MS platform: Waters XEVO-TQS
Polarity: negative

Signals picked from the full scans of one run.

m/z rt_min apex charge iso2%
197.244 2.24 1.9e7 - -
196.732 2.24 1.8e7 - -
154.862 2.24 1.7e7 - -
154.798 2.24 1.6e7 - -
154.926 2.24 1.5e7 - -
77.073 2.24 1.5e7 - -
155.054 2.24 1.5e7 - -
76.817 2.24 1.5e7 - -
95.000 2.24 1.5e7 - -
154.670 2.24 1.4e7 - -
196.668 2.24 1.3e7 - -
197.308 2.24 1.2e7 - -
135.911 2.24 1.2e7 - -
136.040 2.24 9.9e6 - -
76.561 2.24 9.3e6 - -
196.540 2.24 8.5e6 - -
178.742 2.24 7.9e6 - -
77.265 2.24 7.9e6 - -
179.062 2.24 7.8e6 - -
220.996 2.24 7.8e6 - -
220.868 2.24 7.5e6 - -
197.372 2.24 7.4e6 - -
135.591 2.24 7.1e6 - -
220.740 2.24 6.3e6 - -
239.113 2.24 6.1e6 - -
241.098 2.24 6.0e6 - -
220.612 2.24 5.9e6 - -
241.226 2.24 5.7e6 - -
199.037 2.24 5.7e6 - -
382.831 2.24 5.6e6 - -
264.849 2.24 5.6e6 - -
135.463 2.24 5.4e6 - -
172.852 2.28 1.9e7 - -
173.108 2.28 1.8e7 - -
173.172 2.28 1.8e7 - -
172.660 2.28 1.7e7 - -
77.009 2.28 1.5e7 - -
172.596 2.28 1.5e7 - -
94.872 2.28 1.4e7 - -
173.236 2.28 1.4e7 - -
76.881 2.28 1.4e7 - -
95.128 2.28 1.4e7 - -
77.201 2.28 1.4e7 - -
94.808 2.28 1.3e7 - -
155.118 2.28 1.3e7 - -
94.936 2.28 1.3e7 - -
172.532 2.28 1.3e7 - -
95.064 2.28 1.3e7 - -
76.689 2.28 1.2e7 - -
154.606 2.28 1.2e7 - -
155.182 2.28 1.2e7 - -
135.975 2.28 1.2e7 - -
95.192 2.28 1.1e7 - -
94.680 2.28 1.1e7 - -
119.009 2.28 1.1e7 - -
94.616 2.28 1.0e7 - -
155.246 2.28 9.3e6 - -
94.552 2.28 8.6e6 - -
136.104 2.28 8.4e6 - -
118.817 2.28 8.3e6 - -
221.060 2.28 7.9e6 - -
173.300 2.28 7.1e6 - -
136.232 2.28 7.0e6 - -
118.689 2.28 6.8e6 - -
118.625 2.28 6.6e6 - -
241.994 2.28 6.5e6 - -
118.561 2.28 5.7e6 - -
76.945 2.33 1.6e7 - -
76.753 2.33 1.2e7 - -
94.744 2.33 1.2e7 - -
154.542 2.33 1.1e7 - -
95.256 2.33 8.3e6 - -
94.488 2.33 5.9e6 - -
95.320 2.33 5.7e6 - -
170.996 2.37 1.4e7 - -
170.804 2.37 1.2e7 - -
170.548 2.37 9.0e6 - -
170.676 2.37 8.3e6 - -
134.119 2.86 2.5e7 - -
133.671 2.86 1.6e7 - -
133.607 2.86 1.3e7 - -
134.375 2.86 1.0e7 - -
134.951 2.86 6.2e6 - -
134.631 2.86 5.3e6 - -
134.055 2.90 2.7e7 - -
134.183 2.90 2.4e7 - -
133.991 2.90 2.4e7 - -
133.927 2.90 2.2e7 - -
133.863 2.90 2.2e7 - -
133.799 2.90 2.2e7 - -
134.247 2.90 1.9e7 - -
133.735 2.90 1.8e7 - -
134.311 2.90 1.6e7 - -
133.543 2.90 7.7e6 - -
134.439 2.90 5.3e6 - -
117.153 3.05 8.0e6 - -
135.015 3.05 5.9e6 - -
343.078 3.09 3.7e7 - -
343.142 3.09 3.6e7 - -
342.950 3.09 3.5e7 - -
343.014 3.09 3.5e7 - -
342.822 3.09 3.4e7 - -
342.886 3.09 3.3e7 - -
342.758 3.09 3.1e7 - -
342.694 3.09 3.0e7 - -
343.206 3.09 2.9e7 - -
342.630 3.09 2.8e7 - -
342.565 3.09 2.7e7 - -
343.334 3.09 2.5e7 - -
343.270 3.09 2.4e7 - -
343.398 3.09 1.5e7 - -
342.502 3.09 1.4e7 - -
343.462 3.09 1.3e7 - -
343.526 3.09 1.1e7 - -
343.590 3.09 9.8e6 - -
342.437 3.09 9.5e6 - -
343.910 3.09 8.2e6 - -
343.782 3.09 7.8e6 - -
343.718 3.09 6.5e6 - -
344.230 3.09 5.5e6 - -
117.089 3.14 9.4e6 - -
117.217 3.14 6.4e6 - -
116.769 3.18 1.0e7 - -
116.576 3.18 7.4e6 - -
116.897 3.22 1.1e7 - -
116.961 3.22 1.1e7 - -
115.040 3.22 5.3e6 - -
217.219 3.36 7.2e6 - -
217.027 3.40 1.2e7 - -
217.091 3.40 1.2e7 - -
216.899 3.40 1.2e7 - -
216.707 3.40 1.1e7 - -
216.963 3.40 1.1e7 - -
217.283 3.40 9.2e6 - -
216.642 3.40 8.8e6 - -
143.722 3.40 5.6e6 - -
194.619 3.44 2.3e7 - -
194.876 3.44 2.2e7 - -
194.684 3.44 2.1e7 - -
195.132 3.44 1.8e7 - -
194.427 3.44 1.5e7 - -
116.833 3.44 1.5e7 - -
116.704 3.44 1.4e7 - -
117.025 3.44 1.3e7 - -
116.640 3.44 1.1e7 - -
94.936 3.44 5.5e6 - -
194.748 3.49 2.1e7 - -
194.812 3.49 2.1e7 - -
195.004 3.49 2.0e7 - -
194.940 3.49 1.8e7 - -
194.555 3.49 1.8e7 - -
195.068 3.49 1.7e7 - -
194.491 3.49 1.5e7 - -
195.196 3.49 1.5e7 - -
195.260 3.49 9.3e6 - -
116.512 3.49 7.1e6 - -
194.363 3.49 5.7e6 - -
196.732 3.49 5.7e6 - -
272.787 3.49 5.6e6 - -
217.347 3.58 5.6e6 - -
217.155 3.62 1.1e7 - -
216.771 3.62 9.1e6 - -
216.578 3.62 7.1e6 - -
216.835 3.66 7.4e6 - -
165.042 3.93 5.4e6 - -
346.086 4.19 2.0e7 - -
345.958 4.19 1.9e7 - -
346.150 4.19 1.7e7 - -
346.214 4.19 1.7e7 - -
345.766 4.19 1.6e7 - -
345.830 4.19 1.6e7 - -
345.638 4.19 1.5e7 - -
346.022 4.19 1.5e7 - -
345.702 4.19 1.5e7 - -
346.278 4.19 1.4e7 - -
345.574 4.19 1.4e7 - -
346.342 4.19 1.4e7 - -
345.894 4.19 1.4e7 - -
345.510 4.19 1.0e7 - -
345.446 4.19 9.3e6 - -
346.406 4.19 7.9e6 - -
194.555 4.28 7.2e6 - -
194.684 4.32 8.1e6 - -
255.310 4.32 6.7e6 - -
194.940 4.63 9.1e6 - -
194.619 4.67 1.0e7 - -
94.680 4.72 9.2e6 - -
94.744 4.72 8.8e6 - -
173.300 4.72 7.8e6 - -
172.468 4.72 7.0e6 - -
195.004 4.76 9.4e6 - -
173.044 4.85 1.7e7 - -
172.596 4.85 1.3e7 - -
172.660 4.98 1.2e7 - -
196.796 4.98 7.6e6 - -
233.031 4.98 5.3e6 - -
195.068 5.02 9.0e6 - -
232.967 5.02 6.5e6 - -
232.647 5.02 5.8e6 - -
194.876 5.07 1.1e7 - -
194.812 5.07 9.4e6 - -
195.196 5.11 7.3e6 - -
194.748 5.16 9.9e6 - -
197.116 5.16 8.1e6 - -
197.180 5.16 7.4e6 - -
196.860 5.16 7.3e6 - -
197.052 5.16 7.1e6 - -
196.924 5.16 7.0e6 - -
196.988 5.20 7.4e6 - -
232.583 5.20 5.4e6 - -
94.936 5.24 1.2e7 - -
95.128 5.24 9.3e6 - -
154.734 5.24 7.2e6 - -
95.256 5.24 7.1e6 - -
194.491 5.24 6.9e6 - -
154.862 5.29 8.5e6 - -
154.798 5.29 7.5e6 - -
154.670 5.29 6.9e6 - -
155.118 5.38 7.4e6 - -
232.839 5.38 6.6e6 - -
154.926 5.42 9.7e6 - -
154.990 5.42 7.9e6 - -
155.054 5.42 7.0e6 - -
155.182 5.42 7.0e6 - -
154.606 5.42 6.0e6 - -
94.872 5.46 1.2e7 - -
95.192 5.46 9.7e6 - -
232.775 5.46 6.2e6 - -
172.980 5.51 1.7e7 - -
172.788 5.51 1.4e7 - -
172.724 5.51 1.2e7 - -
173.236 5.51 1.1e7 - -
172.532 5.51 9.0e6 - -
94.616 5.51 8.5e6 - -
233.096 5.51 7.3e6 - -
94.552 5.51 7.0e6 - -
232.711 5.51 6.5e6 - -
172.852 5.55 1.5e7 - -
173.108 5.55 1.4e7 - -
173.172 5.55 1.2e7 - -
196.668 5.55 5.9e6 - -
197.244 5.60 6.9e6 - -
175.029 5.64 6.4e6 - -
172.916 5.68 1.5e7 - -
196.732 5.73 6.6e6 - -
94.808 5.82 9.3e6 - -
194.555 6.43 8.7e6 - -
94.616 6.69 6.5e6 - -
195.132 6.78 8.7e6 - -
106.013 6.78 7.1e6 - -
195.196 6.78 7.1e6 - -
105.948 6.78 5.7e6 - -
106.141 6.78 5.7e6 - -
195.068 6.83 8.1e6 - -
106.205 6.91 5.5e6 - -
59.274 9.50 5.7e6 - -
95.000 9.72 1.1e7 - -
65.933 9.72 5.5e6 - -
117.089 11.08 5.4e6 - -
116.961 13.54 5.3e6 - -
232.711 14.07 6.3e6 - -
265.105 15.17 1.1e7 - -
265.041 15.17 1.1e7 - -
264.849 15.17 9.5e6 - -
264.913 15.17 9.1e6 - -
265.425 15.17 8.6e6 - -
255.182 15.21 2.5e7 - -
255.246 15.21 2.4e7 - -
255.310 15.21 2.3e7 - -
254.926 15.21 2.1e7 - -
255.374 15.21 2.1e7 - -
255.118 15.21 2.0e7 - -
254.862 15.21 1.9e7 - -
255.438 15.21 1.9e7 - -
254.990 15.21 1.8e7 - -
311.133 15.21 1.7e7 - -
255.502 15.21 1.7e7 - -
311.070 15.21 1.6e7 - -
311.005 15.21 1.6e7 - -
255.054 15.21 1.6e7 - -
311.262 15.21 1.6e7 - -
311.198 15.21 1.6e7 - -
310.941 15.21 1.5e7 - -
311.326 15.21 1.5e7 - -
254.798 15.21 1.5e7 - -
310.877 15.21 1.4e7 - -
254.734 15.21 1.4e7 - -
311.390 15.21 1.3e7 - -
310.813 15.21 1.3e7 - -
310.749 15.21 1.3e7 - -
310.685 15.21 1.2e7 - -
255.566 15.21 1.1e7 - -
293.017 15.21 1.0e7 - -
292.953 15.21 9.8e6 - -
311.454 15.21 9.5e6 - -
293.081 15.21 9.4e6 - -
297.178 15.21 9.0e6 - -
310.621 15.21 8.6e6 - -
292.761 15.21 7.2e6 - -
293.337 15.21 6.5e6 - -
325.217 15.26 1.8e7 - -
338.789 15.26 1.5e7 - -
283.158 15.26 1.4e7 - -
338.725 15.26 1.4e7 - -
339.109 15.26 1.3e7 - -
283.286 15.26 1.2e7 - -
339.173 15.26 1.1e7 - -
339.045 15.26 1.1e7 - -
283.222 15.26 1.1e7 - -
338.853 15.26 1.0e7 - -
283.478 15.26 1.0e7 - -
283.030 15.26 1.0e7 - -
339.429 15.26 9.9e6 - -
282.966 15.26 9.8e6 - -
420.791 15.26 9.8e6 - -
282.902 15.26 8.6e6 - -
292.889 15.26 8.5e6 - -
282.838 15.26 8.4e6 - -
283.094 15.26 8.4e6 - -
421.111 15.26 8.4e6 - -
421.304 15.26 7.9e6 - -
293.273 15.26 6.8e6 - -
293.209 15.26 6.5e6 - -
292.825 15.26 6.0e6 - -
172.916 15.34 1.2e7 - -
173.108 15.34 1.1e7 - -
173.172 15.34 1.1e7 - -
173.236 15.34 9.6e6 - -
172.468 15.34 5.7e6 - -
173.300 15.34 5.5e6 - -
154.926 15.39 7.5e6 - -
155.054 15.39 6.9e6 - -
154.798 15.43 8.5e6 - -
154.670 15.43 8.3e6 - -
154.606 15.43 6.8e6 - -
155.182 15.43 6.0e6 - -
154.862 15.43 5.8e6 - -
155.246 15.43 5.5e6 - -
173.044 15.48 1.4e7 - -
172.852 15.48 1.2e7 - -
172.660 15.48 1.1e7 - -
172.788 15.48 1.1e7 - -
172.596 15.48 9.2e6 - -
154.990 15.48 8.7e6 - -
154.734 15.48 7.7e6 - -
232.967 15.48 6.2e6 - -
233.031 15.48 5.7e6 - -
94.488 15.48 5.3e6 - -
172.980 15.52 1.3e7 - -
172.532 15.52 7.7e6 - -
172.724 15.65 1.2e7 - -
450.045 15.65 6.3e6 - -
450.430 15.65 5.4e6 - -
197.180 15.92 7.2e6 - -
171.188 17.54 5.9e6 - -
94.552 17.63 2.9e7 - -
76.433 17.63 7.4e6 - -
86.997 17.63 6.6e6 - -
76.881 17.67 4.6e7 - -
77.009 17.67 4.5e7 - -
76.753 17.67 4.2e7 - -
95.128 17.67 3.9e7 - -
76.625 17.67 3.8e7 - -
94.808 17.67 3.8e7 - -
95.192 17.67 3.5e7 - -
77.329 17.67 1.2e7 - -
76.945 17.72 4.6e7 - -
95.064 17.72 4.2e7 - -
95.000 17.72 4.2e7 - -
94.872 17.72 4.1e7 - -
77.073 17.72 4.1e7 - -
94.936 17.72 4.0e7 - -
77.201 17.72 3.5e7 - -
77.265 17.72 2.4e7 - -
87.061 17.72 7.8e6 - -
241.802 17.72 7.1e6 - -
95.384 17.72 6.5e6 - -
238.857 17.72 6.0e6 - -
239.177 17.72 5.9e6 - -
119.073 17.76 2.2e7 - -
94.680 17.80 3.3e7 - -
95.256 17.80 2.6e7 - -
197.244 17.80 2.5e7 - -
95.320 17.80 1.9e7 - -
197.372 17.80 1.4e7 - -
94.424 17.80 7.7e6 - -
197.436 17.80 7.2e6 - -
295.129 17.80 6.0e6 - -
94.744 17.85 4.0e7 - -
172.852 17.85 2.7e7 - -
173.108 17.85 2.3e7 - -
119.009 17.85 2.1e7 - -
172.596 17.85 1.8e7 - -
221.060 17.85 1.7e7 - -
221.124 17.85 1.6e7 - -
118.689 17.85 1.6e7 - -
221.188 17.85 1.5e7 - -
154.478 17.85 1.1e7 - -
118.561 17.85 1.1e7 - -
155.310 17.85 8.3e6 - -
